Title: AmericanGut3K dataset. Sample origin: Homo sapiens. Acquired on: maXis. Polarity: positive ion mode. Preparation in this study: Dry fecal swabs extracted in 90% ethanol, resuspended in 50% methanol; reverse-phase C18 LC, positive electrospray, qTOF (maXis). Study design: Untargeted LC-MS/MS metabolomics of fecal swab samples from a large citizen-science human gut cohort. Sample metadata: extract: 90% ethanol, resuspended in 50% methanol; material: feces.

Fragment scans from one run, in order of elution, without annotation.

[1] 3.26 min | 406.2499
268.2492 / 146, 199.1258 / 177, 190.1192 / 192, 177.1107 / 497, 155.0984 / 408, 133.0846 / 973, 124.0819 / 281, 111.0761 / 143, 89.0589 / 1000, 80.0544 / 226

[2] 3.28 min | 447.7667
439.7565 / 365, 439.2552 / 741, 428.2637 / 291, 232.1311 / 360, 188.1030 / 351, 177.1114 / 346, 166.0910 / 608, 144.0773 / 270, 133.0858 / 1000, 89.0592 / 931

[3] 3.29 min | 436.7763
435.2225 / 232, 221.1390 / 308, 199.1247 / 160, 177.1119 / 773, 166.0891 / 209, 155.0982 / 244, 133.0849 / 1000, 124.0809 / 224, 89.0584 / 838, 80.0546 / 216

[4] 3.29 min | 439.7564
210.1130 / 192, 188.1036 / 445, 177.1113 / 610, 166.0920 / 355, 144.0764 / 295, 134.0861 / 203, 133.0849 / 926, 90.0656 / 216, 89.0583 / 1000, 87.0439 / 224

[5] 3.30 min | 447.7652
439.2555 / 583, 436.7668 / 194, 428.2625 / 253, 221.1394 / 598, 210.1157 / 352, 188.1030 / 376, 177.1099 / 276, 155.1011 / 216, 133.0850 / 1000, 89.0585 / 705

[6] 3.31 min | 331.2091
331.2081 / 1000, 329.1928 / 126, 329.1417 / 35, 284.1365 / 24, 281.0377 / 29, 279.1861 / 23, 184.1668 / 24, 177.0582 / 25, 135.0764 / 22, 130.0661 / 24

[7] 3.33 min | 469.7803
461.7676 / 350, 461.2654 / 470, 254.1462 / 297, 232.1299 / 452, 221.1385 / 284, 188.1035 / 401, 177.1101 / 644, 166.0906 / 339, 133.0847 / 942, 89.0588 / 1000

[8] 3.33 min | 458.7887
457.2312 / 321, 450.2774 / 356, 221.1374 / 211, 199.1305 / 191, 177.1093 / 742, 166.0883 / 238, 155.0987 / 211, 133.0841 / 746, 124.0787 / 285, 89.0583 / 1000

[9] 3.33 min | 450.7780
221.1379 / 330, 177.1114 / 700, 155.0976 / 251, 133.0851 / 905, 124.0786 / 286, 111.0722 / 195, 102.0686 / 192, 101.9207 / 176, 89.0588 / 1000, 87.0458 / 178

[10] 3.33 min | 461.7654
232.1253 / 105, 221.1365 / 190, 210.1147 / 169, 188.1028 / 234, 177.1115 / 360, 175.0940 / 157, 166.0893 / 374, 133.0854 / 815, 124.0855 / 136, 89.0593 / 1000

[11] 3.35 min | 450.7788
449.2707 / 217, 449.1132 / 132, 221.1394 / 476, 177.1110 / 572, 175.0921 / 197, 155.0972 / 223, 146.0919 / 189, 134.0896 / 214, 133.0850 / 1000, 89.0597 / 518

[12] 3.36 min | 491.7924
483.7868 / 399, 483.2789 / 1000, 480.8024 / 436, 254.1435 / 357, 243.1478 / 448, 221.1362 / 436, 199.1239 / 270, 166.0910 / 450, 133.0849 / 898, 89.0589 / 721

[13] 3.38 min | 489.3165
487.2621 / 377, 483.7763 / 422, 483.2817 / 436, 480.8005 / 691, 232.1296 / 482, 221.1341 / 507, 177.1131 / 722, 166.0906 / 445, 133.0854 / 1000, 89.0587 / 773

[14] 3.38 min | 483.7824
221.1377 / 220, 210.1153 / 252, 199.1233 / 163, 188.1034 / 350, 177.1121 / 313, 175.0963 / 193, 166.0895 / 286, 133.0853 / 1000, 89.0595 / 716, 87.0420 / 144

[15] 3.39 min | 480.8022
221.1383 / 276, 199.1270 / 244, 188.0967 / 175, 177.1104 / 1000, 166.0903 / 276, 133.0840 / 523, 131.0699 / 236, 124.0804 / 187, 89.0596 / 919, 87.0467 / 172

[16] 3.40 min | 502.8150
501.2633 / 542, 243.1532 / 122, 221.1374 / 100, 199.1253 / 131, 188.1021 / 144, 177.1103 / 280, 166.0892 / 214, 155.0980 / 117, 133.0850 / 1000, 89.0591 / 583

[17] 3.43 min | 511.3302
505.3011 / 231, 503.3267 / 251, 243.1516 / 270, 232.1285 / 309, 221.1455 / 365, 210.1188 / 173, 188.1008 / 198, 177.1116 / 385, 133.0845 / 1000, 89.0592 / 568

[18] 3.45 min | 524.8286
523.2684 / 353, 252.1657 / 194, 243.1519 / 292, 221.1366 / 522, 177.1121 / 663, 166.0916 / 190, 155.0998 / 335, 144.0772 / 194, 133.0846 / 1000, 89.0598 / 971

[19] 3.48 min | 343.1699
343.1697 / 1000, 330.0741 / 93, 327.2005 / 83, 315.1723 / 101, 300.0792 / 68, 297.9717 / 68, 286.1588 / 73, 241.0904 / 63, 193.0990 / 60, 165.0382 / 93

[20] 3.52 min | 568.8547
567.2938 / 580, 295.6878 / 167, 221.1405 / 222, 210.1165 / 222, 208.1335 / 165, 199.1232 / 284, 188.1034 / 272, 177.1121 / 878, 133.0851 / 1000, 89.0607 / 847

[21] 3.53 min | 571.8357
571.8337 / 148, 569.3131 / 144, 254.1417 / 180, 243.1501 / 144, 232.1199 / 127, 221.1428 / 288, 177.1116 / 338, 166.0879 / 355, 133.0849 / 888, 89.0595 / 1000

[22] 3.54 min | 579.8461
579.8443 / 1000, 577.3670 / 376, 571.8328 / 293, 571.3304 / 398, 569.8554 / 266, 569.3604 / 226, 177.1125 / 248, 133.0846 / 653, 89.0594 / 653, 87.0458 / 215

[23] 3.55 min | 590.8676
590.8759 / 198, 589.3112 / 439, 243.1501 / 171, 232.1299 / 196, 221.1387 / 320, 188.1030 / 350, 177.1113 / 712, 144.0751 / 144, 133.0845 / 938, 89.0613 / 1000

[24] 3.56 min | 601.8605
601.8580 / 1000, 599.8885 / 271, 599.3802 / 301, 593.8478 / 228, 593.3469 / 472, 591.3721 / 209, 590.8716 / 427, 177.1128 / 331, 133.0849 / 666, 89.0589 / 343

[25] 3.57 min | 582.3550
579.3152 / 163, 571.8286 / 132, 243.1460 / 261, 221.1390 / 189, 177.1115 / 1000, 155.0966 / 213, 146.0988 / 149, 134.0897 / 137, 133.0840 / 559, 89.0608 / 552

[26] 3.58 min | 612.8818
611.3217 / 595, 593.3412 / 187, 287.1811 / 239, 243.1546 / 366, 232.1312 / 308, 221.1413 / 388, 210.1138 / 241, 177.1123 / 430, 133.0851 / 920, 89.0591 / 1000

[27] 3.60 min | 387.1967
387.1989 / 1000, 385.1750 / 66, 367.6964 / 64, 366.0078 / 49, 349.0457 / 66, 345.0301 / 49, 198.9462 / 53, 146.0947 / 60, 131.0712 / 55, 102.0669 / 102

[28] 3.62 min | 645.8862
645.8849 / 1000, 644.0250 / 232, 643.9141 / 249, 643.4070 / 798, 637.3739 / 423, 635.3981 / 303, 634.8954 / 499, 177.1114 / 361, 133.0851 / 329, 89.0596 / 677

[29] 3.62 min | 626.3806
624.3721 / 83, 624.0350 / 265, 623.8760 / 95, 623.0297 / 1000, 559.0159 / 51, 221.1389 / 83, 177.1105 / 132, 155.0993 / 74, 133.0833 / 129, 89.0594 / 73

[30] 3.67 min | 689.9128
689.9128 / 733, 687.9391 / 376, 687.4265 / 566, 678.9282 / 420, 243.1453 / 197, 221.1385 / 215, 190.1201 / 182, 177.1115 / 507, 133.0878 / 741, 89.0606 / 1000

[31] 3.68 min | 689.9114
689.9172 / 1000, 687.9400 / 337, 687.4349 / 395, 681.9091 / 164, 679.4192 / 134, 341.2094 / 152, 177.1138 / 301, 133.0888 / 310, 90.0608 / 137, 89.0591 / 641

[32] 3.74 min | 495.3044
489.2863 / 172, 215.1273 / 503, 199.1238 / 220, 188.1041 / 347, 177.1074 / 535, 175.0802 / 169, 137.0660 / 162, 133.0845 / 1000, 102.0671 / 159, 89.0582 / 618

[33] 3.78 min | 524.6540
254.1417 / 215, 210.1203 / 251, 199.1332 / 251, 188.1024 / 215, 177.1131 / 1000, 144.0767 / 254, 133.0854 / 596, 124.0808 / 418, 89.0581 / 415, 87.0446 / 319

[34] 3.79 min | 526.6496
243.1489 / 201, 221.1401 / 438, 215.1254 / 423, 210.1168 / 277, 188.1026 / 307, 178.1149 / 289, 177.1102 / 581, 133.0850 / 1000, 124.0792 / 210, 89.0585 / 933

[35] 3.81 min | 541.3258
523.3132 / 277, 298.1676 / 204, 243.1573 / 198, 215.1258 / 672, 188.1019 / 255, 177.1107 / 653, 166.0908 / 424, 144.0763 / 293, 133.0845 / 1000, 89.0606 / 277

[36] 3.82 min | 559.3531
559.3558 / 163, 557.3060 / 116, 541.3160 / 330, 524.3146 / 126, 523.3123 / 379, 259.1517 / 125, 216.1258 / 132, 215.1278 / 1000, 134.0892 / 107, 133.0846 / 142

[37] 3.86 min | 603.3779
603.3807 / 347, 586.3600 / 175, 585.3462 / 259, 567.3392 / 186, 347.2094 / 151, 303.1800 / 209, 259.1542 / 170, 216.1294 / 143, 215.1284 / 1000, 133.0847 / 129

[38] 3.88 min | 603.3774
603.3719 / 155, 601.3430 / 165, 585.3448 / 278, 567.3519 / 196, 259.1533 / 165, 216.1294 / 163, 215.1269 / 1000, 177.1162 / 141, 133.0846 / 163, 89.0581 / 155

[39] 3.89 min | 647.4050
647.4101 / 247, 631.3734 / 65, 629.3813 / 86, 303.1761 / 175, 259.1546 / 249, 216.1309 / 161, 215.1288 / 1000, 197.1115 / 66, 133.0868 / 124, 89.0596 / 90

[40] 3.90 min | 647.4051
647.3970 / 239, 644.0076 / 151, 629.3627 / 213, 611.3654 / 219, 259.1533 / 144, 216.1315 / 155, 215.1279 / 1000, 197.1168 / 142, 133.0843 / 208, 89.0595 / 145

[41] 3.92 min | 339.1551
339.1570 / 1000, 322.9497 / 86, 315.0837 / 102, 303.9962 / 97, 272.9189 / 79, 244.9384 / 76, 173.0483 / 84, 136.0610 / 89, 121.1039 / 76, 94.0698 / 68

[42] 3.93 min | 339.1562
339.1573 / 1000, 335.1916 / 83, 334.1457 / 167, 325.9811 / 160, 244.1303 / 90, 243.0820 / 115, 230.9971 / 109, 174.9615 / 128, 90.9471 / 87, 85.0677 / 77

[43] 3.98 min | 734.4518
734.4578 / 1000, 719.4168 / 116, 717.4375 / 181, 347.2039 / 147, 303.1724 / 86, 259.1548 / 154, 216.1291 / 169, 215.1273 / 630, 133.0844 / 104, 89.0582 / 92

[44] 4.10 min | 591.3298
591.3317 / 1000, 589.3297 / 163, 458.9738 / 166, 448.9199 / 160, 208.9982 / 150, 190.1202 / 205, 177.1141 / 332, 131.0711 / 195, 124.0812 / 218, 89.0597 / 453

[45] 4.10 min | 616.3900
616.3947 / 865, 477.9938 / 273, 441.4728 / 269, 332.9447 / 273, 287.9458 / 260, 267.9377 / 372, 246.9172 / 417, 229.1442 / 1000, 211.1337 / 256, 185.1157 / 260

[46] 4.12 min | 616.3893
616.3937 / 655, 305.1855 / 793, 290.9252 / 697, 287.9435 / 724, 247.9323 / 531, 245.9361 / 531, 244.9249 / 510, 243.9402 / 538, 229.1400 / 883, 180.0998 / 1000

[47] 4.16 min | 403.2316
403.2301 / 1000, 401.2577 / 122, 358.9861 / 100, 294.1479 / 119, 290.9478 / 93, 255.1662 / 93, 231.0105 / 96, 228.1813 / 90, 197.0189 / 106, 145.1138 / 96

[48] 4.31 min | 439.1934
439.1938 / 1000, 411.0811 / 110, 379.1960 / 141, 379.1668 / 136, 377.1587 / 133, 375.0804 / 110, 321.1699 / 133, 319.1482 / 181, 177.1156 / 96, 175.1110 / 93

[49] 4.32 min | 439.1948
439.1969 / 1000, 437.1848 / 192, 391.8955 / 134, 381.1779 / 118, 324.1874 / 128, 313.1590 / 128, 304.0695 / 131, 227.1657 / 109, 203.1520 / 134, 159.0651 / 109

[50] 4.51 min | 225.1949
225.1933 / 1000, 207.1647 / 97, 201.1415 / 124, 200.9323 / 109, 193.0093 / 106, 186.9542 / 73, 143.1145 / 70, 131.0842 / 67, 117.0667 / 79, 81.0697 / 70

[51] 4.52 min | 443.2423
443.2373 / 1000, 441.2058 / 524, 407.2172 / 285, 392.0894 / 98, 389.2191 / 106, 359.2625 / 103, 321.1652 / 108, 284.1369 / 118, 183.1167 / 96, 133.1045 / 116

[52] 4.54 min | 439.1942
439.1892 / 1000, 437.2082 / 143, 379.1686 / 542, 349.2300 / 125, 319.1551 / 143, 195.1407 / 122, 173.0920 / 102, 140.0628 / 134, 107.0875 / 96, 107.0486 / 99

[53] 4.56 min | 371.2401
371.2387 / 1000, 369.2234 / 103, 369.1885 / 259, 355.2602 / 109, 341.9449 / 100, 264.0092 / 140, 263.0525 / 112, 247.9400 / 100, 161.0926 / 103, 133.0913 / 103

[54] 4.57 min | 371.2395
371.2407 / 1000, 369.1950 / 102, 355.2579 / 211, 237.1476 / 119, 214.9966 / 99, 177.1250 / 224, 147.1153 / 106, 135.1159 / 112, 131.0890 / 109, 103.1250 / 129

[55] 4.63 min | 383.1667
383.1627 / 999, 381.3092 / 57, 381.1857 / 1000, 365.2181 / 59, 323.1429 / 169, 321.1641 / 214, 257.1479 / 56, 161.0985 / 54, 121.1007 / 251, 87.0467 / 59

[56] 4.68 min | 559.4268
559.4332 / 298, 542.3920 / 332, 541.4007 / 1000, 381.2003 / 264, 372.8264 / 245, 349.2595 / 260, 291.2227 / 351, 233.1746 / 346, 175.1300 / 577, 117.0918 / 486

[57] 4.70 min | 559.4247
557.2904 / 618, 542.4557 / 382, 542.4004 / 655, 541.4030 / 982, 342.0512 / 373, 233.1707 / 473, 175.1318 / 700, 166.0834 / 427, 118.0939 / 364, 117.0890 / 1000

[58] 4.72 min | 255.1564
255.1589 / 1000, 240.1126 / 83, 232.1571 / 86, 211.9489 / 110, 204.1157 / 86, 195.1451 / 113, 193.0764 / 126, 141.0477 / 110, 107.0491 / 90, 83.0879 / 100

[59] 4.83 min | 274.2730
274.2758 / 1000, 256.2639 / 90, 243.1164 / 66, 230.2498 / 66, 229.1040 / 72, 191.9659 / 69, 159.0178 / 96, 127.1144 / 126, 85.0634 / 75, 84.9587 / 126

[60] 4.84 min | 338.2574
331.2217 / 46, 322.2285 / 60, 321.2283 / 130, 301.1545 / 47, 261.1470 / 48, 254.1515 / 51, 233.0789 / 81, 172.1433 / 173, 171.1369 / 1000, 158.0724 / 46

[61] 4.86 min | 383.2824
383.2845 / 17, 381.1863 / 21, 367.2557 / 13, 366.2602 / 29, 365.2509 / 144, 263.1711 / 17, 172.1412 / 72, 171.1373 / 1000, 127.1155 / 11

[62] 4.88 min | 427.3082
427.3106 / 24, 411.2861 / 12, 410.2829 / 42, 409.2800 / 208, 283.1765 / 13, 172.1401 / 107, 171.1368 / 1000, 133.0862 / 20, 89.0596 / 12

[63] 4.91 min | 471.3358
471.3330 / 46, 454.3086 / 59, 453.3086 / 185, 221.1363 / 13, 177.1113 / 23, 173.1442 / 10, 172.1408 / 137, 171.1374 / 1000, 133.0852 / 26, 89.0601 / 33

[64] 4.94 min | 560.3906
560.3891 / 27, 558.3854 / 374, 542.3598 / 49, 541.3586 / 176, 303.2177 / 14, 177.1122 / 19, 172.1399 / 104, 171.1374 / 1000, 133.0848 / 52, 89.0590 / 45

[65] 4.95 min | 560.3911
560.3940 / 33, 558.3856 / 640, 542.3619 / 71, 541.3591 / 272, 303.2171 / 24, 177.1123 / 34, 172.1403 / 103, 171.1375 / 1000, 133.0857 / 57, 89.0594 / 37

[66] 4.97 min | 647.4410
647.4389 / 368, 630.4166 / 71, 629.4107 / 198, 507.2729 / 21, 303.2139 / 19, 177.1121 / 30, 172.1419 / 100, 171.1376 / 1000, 133.0847 / 95, 89.0598 / 64

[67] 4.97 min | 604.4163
604.4161 / 39, 602.4105 / 584, 586.3848 / 57, 585.3836 / 190, 303.2125 / 15, 177.1122 / 30, 172.1411 / 116, 171.1376 / 1000, 133.0851 / 71, 89.0588 / 53

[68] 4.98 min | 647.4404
647.4409 / 240, 630.4133 / 38, 629.4135 / 133, 507.2738 / 12, 215.1619 / 11, 177.1097 / 23, 172.1406 / 87, 171.1371 / 1000, 133.0849 / 70, 89.0593 / 59

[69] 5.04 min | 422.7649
363.1810 / 66, 273.1677 / 62, 258.9984 / 109, 209.1586 / 57, 207.0503 / 65, 174.0740 / 119, 172.1413 / 207, 171.1367 / 1000, 127.1087 / 63, 89.0580 / 99

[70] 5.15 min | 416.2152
416.2102 / 23, 281.1338 / 17, 135.0793 / 133, 133.0659 / 18, 129.0534 / 30, 120.0887 / 104, 119.0849 / 1000, 111.0436 / 15, 107.0838 / 21, 91.0540 / 15

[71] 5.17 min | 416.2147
416.2194 / 26, 281.1345 / 22, 147.0645 / 16, 136.0855 / 15, 135.0797 / 152, 129.0549 / 25, 120.0880 / 119, 119.0851 / 1000, 107.0849 / 27, 91.0536 / 20

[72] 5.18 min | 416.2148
416.2182 / 26, 147.0662 / 19, 136.0829 / 26, 135.0800 / 156, 133.0624 / 19, 129.0538 / 22, 120.0874 / 132, 119.0847 / 1000, 117.0694 / 25, 91.0522 / 18

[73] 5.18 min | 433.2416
416.2180 / 133, 415.2124 / 335, 405.1587 / 133, 281.1376 / 133, 136.0826 / 72, 135.0802 / 536, 133.0638 / 69, 129.0529 / 61, 120.0870 / 124, 119.0851 / 1000

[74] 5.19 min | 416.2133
416.2092 / 22, 281.1412 / 25, 147.0640 / 19, 136.0813 / 25, 135.0797 / 107, 129.0540 / 59, 120.0883 / 122, 119.0846 / 1000, 91.0539 / 24, 83.0482 / 29

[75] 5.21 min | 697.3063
697.3091 / 1000, 686.8552 / 102, 659.3538 / 111, 652.6210 / 126, 595.4413 / 129, 577.2538 / 147, 457.2533 / 102, 265.1488 / 138, 255.1741 / 213, 124.0593 / 138

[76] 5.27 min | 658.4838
658.4811 / 227, 655.3264 / 165, 466.2215 / 127, 357.1490 / 139, 309.2153 / 177, 291.2123 / 230, 233.1713 / 274, 175.1351 / 1000, 118.0937 / 165, 117.0900 / 814

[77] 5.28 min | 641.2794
641.2748 / 1000, 639.2945 / 559, 582.2665 / 160, 581.2556 / 214, 579.2854 / 197, 520.2620 / 91, 519.2666 / 123, 200.1508 / 99, 199.1467 / 117, 128.0606 / 93

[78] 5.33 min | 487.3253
487.3251 / 1000, 485.3054 / 226, 460.2025 / 107, 442.2018 / 109, 405.1642 / 122, 353.2340 / 187, 251.1980 / 99, 233.1916 / 112, 159.1158 / 202, 109.0634 / 107

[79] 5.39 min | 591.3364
591.3325 / 1000, 589.4146 / 79, 588.3566 / 72, 587.9872 / 74, 452.5398 / 74, 435.7579 / 82, 384.2266 / 84, 171.1355 / 79, 148.0304 / 87, 121.0555 / 69

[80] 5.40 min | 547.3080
547.3114 / 1000, 545.4767 / 70, 545.3495 / 86, 545.2291 / 79, 539.8600 / 63, 531.2351 / 63, 525.5146 / 61, 471.2646 / 68, 298.2076 / 88, 227.2056 / 88

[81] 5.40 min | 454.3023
430.2032 / 102, 405.1611 / 278, 393.1665 / 96, 387.1500 / 127, 357.1430 / 154, 260.0002 / 127, 172.1424 / 191, 171.1376 / 1000, 143.0835 / 105, 138.1282 / 123

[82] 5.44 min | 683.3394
620.8873 / 142, 555.3545 / 126, 437.2036 / 155, 372.1590 / 129, 371.1649 / 812, 358.1535 / 294, 357.1500 / 1000, 265.1255 / 142, 253.0502 / 123, 155.1001 / 165

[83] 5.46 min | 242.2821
242.2837 / 1000, 227.1920 / 59, 223.2027 / 78, 221.8848 / 56, 205.2010 / 59, 156.1007 / 51, 131.0814 / 120, 113.1317 / 94

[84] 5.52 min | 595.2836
595.2774 / 1000, 584.8295 / 102, 536.2920 / 130, 535.2547 / 155, 500.7694 / 111, 493.2617 / 115, 415.2456 / 170, 415.2073 / 152, 277.1608 / 127, 173.1294 / 108

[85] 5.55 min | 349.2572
347.1600 / 32, 296.0202 / 39, 271.1941 / 195, 211.1879 / 51, 211.1693 / 39, 200.1745 / 92, 199.1685 / 1000, 151.1464 / 123, 109.0986 / 51, 95.0867 / 76

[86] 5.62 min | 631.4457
631.4478 / 230, 615.4226 / 15, 614.4187 / 52, 613.4156 / 175, 331.2410 / 17, 200.1715 / 88, 199.1690 / 1000, 177.1103 / 23, 133.0855 / 70, 89.0594 / 46

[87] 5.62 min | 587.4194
587.4204 / 148, 584.2739 / 16, 570.3943 / 59, 569.3913 / 184, 201.1738 / 15, 200.1717 / 153, 199.1691 / 1000, 177.1122 / 12, 133.0858 / 46, 89.0586 / 42

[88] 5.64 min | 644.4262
644.4302 / 518, 627.3921 / 148, 561.4149 / 88, 555.0281 / 58, 371.1589 / 75, 227.1755 / 102, 200.1722 / 59, 199.1688 / 1000, 143.0853 / 91, 133.0889 / 51

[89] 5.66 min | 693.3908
690.3912 / 333, 636.4219 / 447, 635.4016 / 983, 530.2971 / 412, 495.2408 / 333, 371.1621 / 1000, 349.1670 / 316, 199.1693 / 728, 117.0631 / 333, 89.0589 / 623

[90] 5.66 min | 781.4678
777.5431 / 1000, 748.0841 / 918, 657.2980 / 858, 618.8575 / 694, 604.3280 / 735, 388.2132 / 837, 364.2346 / 858, 231.0248 / 694, 171.1374 / 796, 80.0585 / 898

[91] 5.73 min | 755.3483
755.3537 / 1000, 753.4637 / 117, 753.3628 / 632, 697.3444 / 94, 696.3278 / 169, 695.3385 / 224, 693.3495 / 103, 575.2932 / 98, 177.1127 / 121, 173.0946 / 103

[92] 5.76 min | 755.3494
755.3530 / 1000, 753.5031 / 108, 753.3633 / 879, 695.3223 / 226, 693.3473 / 178, 635.3016 / 183, 516.2665 / 138, 515.2537 / 171, 513.2875 / 226, 197.1248 / 116

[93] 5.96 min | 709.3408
709.3388 / 1000, 707.4073 / 178, 707.3636 / 201, 707.3062 / 128, 706.3743 / 155, 649.3309 / 131, 404.1754 / 137, 297.2470 / 143, 213.1638 / 131, 184.0753 / 131

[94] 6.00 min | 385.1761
385.1787 / 1000, 383.1776 / 71, 362.2297 / 49, 360.2565 / 51, 343.2194 / 158, 275.0721 / 54, 244.1129 / 71, 228.9917 / 63, 118.0475 / 47, 91.0512 / 47

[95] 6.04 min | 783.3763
783.3794 / 1000, 781.4802 / 174, 781.3854 / 440, 780.5187 / 115, 663.3292 / 218, 661.3566 / 227, 541.3101 / 130, 483.2975 / 159, 229.1424 / 134, 89.0593 / 126

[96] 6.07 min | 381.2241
381.2274 / 1000, 379.2659 / 61, 379.2052 / 89, 365.0186 / 45, 342.1742 / 48, 321.2059 / 172, 299.1700 / 46, 239.0301 / 46, 171.0269 / 57, 117.0744 / 56

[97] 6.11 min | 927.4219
927.4222 / 1000, 925.5513 / 181, 925.4405 / 270, 923.5871 / 133, 923.0721 / 116, 867.4038 / 227, 807.3785 / 144, 627.3185 / 98, 567.2943 / 134, 305.2375 / 121

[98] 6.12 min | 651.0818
651.0850 / 657, 645.7499 / 352, 645.4095 / 346, 645.0661 / 352, 291.2311 / 370, 247.2056 / 430, 177.1127 / 393, 133.0856 / 1000, 89.0607 / 657, 87.0423 / 324

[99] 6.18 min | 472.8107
240.1063 / 34, 228.2011 / 126, 227.1997 / 1000, 221.1369 / 31, 210.1164 / 41, 183.1723 / 99, 166.0897 / 37, 133.0849 / 79, 109.1012 / 35, 89.0582 / 71

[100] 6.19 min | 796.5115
796.5141 / 1000, 794.4827 / 40, 793.9771 / 53, 793.5570 / 15, 793.4773 / 64, 792.5605 / 37, 595.3293 / 28, 228.2031 / 41, 227.2000 / 42, 89.0589 / 18

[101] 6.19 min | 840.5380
840.5381 / 1000, 838.5035 / 25, 838.0068 / 22, 837.5842 / 17, 837.5040 / 39, 836.5887 / 34, 639.3596 / 18, 228.2026 / 47, 227.1993 / 58, 133.0846 / 17

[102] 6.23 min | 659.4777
659.4784 / 178, 642.4526 / 33, 641.4468 / 102, 463.2526 / 11, 229.2066 / 15, 228.2037 / 159, 227.2003 / 1000, 177.1123 / 24, 133.0855 / 58, 89.0593 / 57

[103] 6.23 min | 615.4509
615.4497 / 180, 599.4258 / 16, 598.4232 / 64, 597.4216 / 169, 229.2066 / 18, 228.2038 / 146, 227.2003 / 1000, 177.1113 / 26, 133.0856 / 47, 89.0595 / 42

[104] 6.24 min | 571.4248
571.4242 / 97, 554.3958 / 46, 553.3947 / 158, 359.2782 / 11, 229.2064 / 14, 228.2040 / 140, 227.1999 / 1000, 177.1121 / 21, 133.0860 / 42, 89.0598 / 41

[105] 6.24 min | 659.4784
659.4770 / 192, 643.4542 / 11, 642.4504 / 45, 641.4482 / 115, 229.2061 / 18, 228.2038 / 158, 227.2003 / 1000, 177.1122 / 26, 133.0852 / 63, 89.0593 / 46

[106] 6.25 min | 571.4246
571.4243 / 137, 555.4031 / 15, 554.3987 / 75, 553.3953 / 234, 229.2061 / 14, 228.2034 / 147, 227.2003 / 1000, 177.1110 / 23, 133.0859 / 44, 89.0597 / 41

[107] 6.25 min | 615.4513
615.4519 / 141, 598.4236 / 40, 597.4210 / 129, 229.2060 / 12, 228.2036 / 147, 227.2002 / 1000, 177.1128 / 18, 133.0856 / 42, 89.0591 / 38

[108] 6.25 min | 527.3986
527.3968 / 54, 510.3733 / 54, 509.3692 / 173, 229.2069 / 14, 228.2036 / 150, 227.2003 / 1000, 177.1112 / 16, 133.0855 / 30, 89.0588 / 25

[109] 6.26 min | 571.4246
571.4241 / 141, 555.4000 / 15, 554.3983 / 67, 553.3948 / 231, 229.2060 / 15, 228.2032 / 151, 227.2000 / 1000, 177.1123 / 23, 133.0855 / 41, 89.0594 / 31

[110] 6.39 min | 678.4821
678.4828 / 1000, 676.4670 / 111, 661.4499 / 170, 291.2364 / 177, 273.2212 / 99, 247.2045 / 159, 177.1129 / 177, 155.1000 / 90, 133.0848 / 290, 89.0608 / 265

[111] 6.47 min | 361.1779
361.1766 / 1000, 314.2457 / 87, 255.2274 / 71, 227.2026 / 90, 214.9496 / 90, 180.1449 / 77, 163.1491 / 87, 147.1158 / 64, 137.1303 / 80, 135.9598 / 100

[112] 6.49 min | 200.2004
200.2026 / 1000, 182.1940 / 47, 181.0750 / 73, 177.9744 / 64, 164.9300 / 52, 97.0971 / 71, 91.0496 / 57, 84.0838 / 111, 83.0870 / 66

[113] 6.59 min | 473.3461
473.3474 / 1000, 420.2505 / 39, 419.2322 / 122, 363.1654 / 38, 251.0494 / 53, 233.1756 / 49, 177.0874 / 30, 175.1371 / 111, 117.0907 / 105, 117.0673 / 45

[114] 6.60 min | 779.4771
779.4746 / 1000, 777.5046 / 77, 776.5568 / 57, 776.4915 / 62, 775.5281 / 90, 723.3778 / 68, 303.2233 / 57, 228.2058 / 69, 227.2034 / 112, 133.0861 / 86

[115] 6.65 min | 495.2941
495.2922 / 1000, 493.3164 / 259, 435.2683 / 255, 433.2814 / 138, 376.2507 / 179, 375.2571 / 108, 363.1758 / 95, 316.2318 / 104, 123.1067 / 78, 120.0817 / 86

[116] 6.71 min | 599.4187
599.4163 / 214, 553.3984 / 33, 374.8911 / 18, 283.2559 / 26, 255.2282 / 22, 228.2024 / 101, 227.2000 / 1000, 183.1699 / 21, 133.0844 / 26, 89.0600 / 34

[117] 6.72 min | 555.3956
555.3934 / 229, 553.3013 / 111, 510.3736 / 30, 509.3692 / 34, 256.2324 / 25, 255.2307 / 124, 228.2046 / 145, 227.1993 / 1000, 205.1021 / 29, 89.0592 / 57

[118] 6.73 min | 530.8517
529.2983 / 894, 522.3452 / 93, 520.3720 / 96, 457.2779 / 127, 303.1049 / 76, 265.1663 / 73, 256.2310 / 289, 255.2289 / 1000, 231.2099 / 70, 133.0842 / 106
